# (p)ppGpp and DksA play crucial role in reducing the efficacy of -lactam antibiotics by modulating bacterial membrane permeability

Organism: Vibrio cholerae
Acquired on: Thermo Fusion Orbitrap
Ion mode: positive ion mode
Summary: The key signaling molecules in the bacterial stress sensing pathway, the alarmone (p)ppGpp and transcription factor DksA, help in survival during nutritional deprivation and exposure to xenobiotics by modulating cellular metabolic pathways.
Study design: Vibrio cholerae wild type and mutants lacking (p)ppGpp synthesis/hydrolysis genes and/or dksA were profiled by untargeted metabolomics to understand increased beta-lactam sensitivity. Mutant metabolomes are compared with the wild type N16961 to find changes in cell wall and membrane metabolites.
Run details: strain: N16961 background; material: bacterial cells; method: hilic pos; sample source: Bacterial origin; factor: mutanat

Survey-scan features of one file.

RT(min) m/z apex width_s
20.27 833.2412 7.8e3 50
20.27 476.6004 6.2e3 53
20.30 244.2636 9.4e3 16
20.30 152.8883 6.3e3 106
20.33 759.2224 1.7e4 43
20.33 386.6939 9.9e3 76
20.33 834.2392 7.1e3 43
20.33 366.7306 6.8e3 62
20.33 677.5118 6.5e3 34
20.36 226.8208 1.8e4 121
20.36 360.7092 6.3e3 73
20.36 424.3633 5.8e3 20
20.36 538.6014 5.7e3 14
20.36 534.5591 5.6e3 89
20.39 242.7948 3.0e4 126
20.39 302.7507 1.8e4 105
20.39 179.0638 6.1e3 34
20.39 104.0707 5.8e3 21
20.42 258.2792 2.6e4 12
20.42 144.1384 1.3e4 55
20.42 343.7464 8.2e3 67
20.42 474.6030 6.9e3 90
20.42 560.6297 6.5e3 18
20.45 244.7920 2.1e4 138
20.45 473.2649 1.9e4 14
20.45 400.6705 1.8e4 90
20.45 392.6579 1.0e4 94
20.45 304.7481 7.5e3 112
20.45 221.1384 6.6e3 44
20.45 394.6550 6.3e3 44
20.51 458.6289 8.7e3 92
20.51 378.6810 8.3e3 103
20.51 684.6138 7.8e3 30
20.51 249.1962 6.3e3 16
20.54 832.2407 1.2e4 46
20.54 382.6988 1.2e4 99
20.54 376.6837 1.1e4 108
20.54 374.6860 1.0e4 73
20.54 702.5364 6.4e3 20
20.57 268.2383 1.1e4 18
20.57 436.2544 6.6e3 12
20.57 380.7070 6.1e3 75
20.60 334.1121 1.7e4 12
20.60 269.8137 6.8e3 76
20.60 358.7121 6.5e3 25
20.63 254.2227 3.1e4 16
20.63 227.2118 8.0e3 16
20.63 906.2589 6.7e3 25
20.66 318.7248 2.1e4 112
20.66 115.0503 6.8e3 90
20.66 276.1958 5.4e3 25
20.69 247.1805 1.6e4 20
20.69 390.6600 8.0e3 101
20.72 213.1961 1.5e4 16
20.72 209.2013 6.2e3 14
20.72 510.5800 5.8e3 78
20.72 330.9489 5.7e3 16
20.75 240.2071 2.3e4 20
20.78 320.7222 1.1e4 101
20.81 137.1074 6.0e3 112
20.81 448.6186 5.5e3 11
20.84 130.1591 8.1e4 34
20.84 200.1839 5.7e3 66
20.87 226.1914 4.8e4 28
20.87 190.8231 5.3e3 37
20.93 185.1649 2.0e4 35
20.93 212.1182 8.4e3 27
20.95 182.1903 1.7e4 12
20.95 198.1601 6.7e3 87
20.95 358.7121 6.0e3 18
20.98 331.7618 6.5e3 167
21.07 212.1757 2.0e4 53
21.07 206.1539 7.9e3 43
21.07 390.7289 5.7e3 89
21.07 674.4065 5.7e3 46
21.07 407.6917 5.6e3 23
21.13 627.4924 6.7e3 98
21.16 226.1591 5.1e3 66
21.19 155.1543 8.0e3 23
21.22 719.3959 7.8e3 105
21.22 192.1747 6.3e3 67
21.22 207.1591 5.5e3 53
21.25 703.4218 6.4e3 39
21.28 388.7314 6.5e3 98
21.28 464.6614 6.1e3 50
21.28 232.1445 5.4e3 37
21.31 364.3422 7.1e3 16
21.31 717.3987 5.9e3 43
21.31 108.0809 5.2e3 44
21.31 218.1540 5.2e3 9
21.34 436.6339 6.3e3 28
21.34 452.3947 5.2e3 12
21.37 246.1602 7.5e3 27
21.37 658.5094 6.2e3 28
21.37 221.1384 5.4e3 41
21.37 631.4869 5.3e3 46
21.40 382.6700 6.4e3 90
21.40 557.5544 6.0e3 44
21.43 192.1383 1.5e4 46
21.43 101.0962 6.6e3 32
21.46 567.5363 6.8e3 121
21.46 191.1179 5.5e3 34
21.49 329.7645 6.3e3 114
21.49 425.6632 5.9e3 122
21.49 257.2475 5.6e3 69
21.49 766.3097 5.4e3 46
21.55 361.9815 7.0e3 50
21.55 372.7575 5.4e3 21
21.57 178.1227 3.7e4 55
21.57 414.4056 5.5e3 34
21.57 403.6970 5.2e3 37
21.60 101.1075 7.6e3 90
21.60 550.5042 5.6e3 9
21.60 173.5421 5.5e3 18
21.63 712.3454 6.4e3 48
21.66 155.1180 5.3e3 18
21.69 629.4897 7.0e3 89
21.69 81.0449 6.6e3 73
21.69 674.4064 6.0e3 35
21.69 354.2259 5.8e3 85
21.69 920.3638 5.5e3 11
21.72 230.8101 6.7e3 53
21.72 144.1213 6.4e3 90
21.72 532.5324 6.0e3 89
21.75 240.8662 6.7e3 94
21.75 969.1751 6.4e3 27
21.78 705.4193 6.0e3 12
21.81 306.2720 5.6e3 28
21.84 184.1445 4.4e4 137
21.87 178.1339 1.2e4 32
21.90 143.1180 6.7e4 117
21.90 614.4840 5.7e3 16
21.93 464.6614 7.4e3 46
21.93 631.4871 5.2e3 9
21.96 347.3158 6.2e3 37
22.02 556.2754 6.3e3 99
22.02 86.0602 5.5e3 32
22.02 73.0762 5.3e3 21
22.08 314.7989 7.4e3 154
22.08 524.5434 6.1e3 57
22.08 834.6490 5.4e3 37
22.11 438.6311 7.3e3 23
22.11 248.1857 5.8e3 21
22.11 444.4049 5.5e3 37
22.14 128.1435 2.0e4 25
22.14 306.3004 5.5e3 64
22.20 629.4897 5.8e3 44
22.25 941.2927 5.3e3 25
22.25 912.3781 5.3e3 14
22.28 920.3636 5.9e3 23
22.31 274.2741 6.0e3 55
22.31 888.4154 5.7e3 37
22.31 367.7049 5.2e3 128
22.37 217.1070 5.6e3 21
22.37 813.7192 5.5e3 28
22.43 190.8232 5.7e3 99
22.49 347.3159 5.5e3 20
22.55 936.2661 5.6e3 50
22.55 627.4919 5.4e3 25
22.61 136.1050 5.5e3 11
22.64 116.0707 5.3e3 57
22.70 870.5198 5.5e3 27
22.70 525.2807 5.4e3 55
22.73 218.1540 5.2e3 30
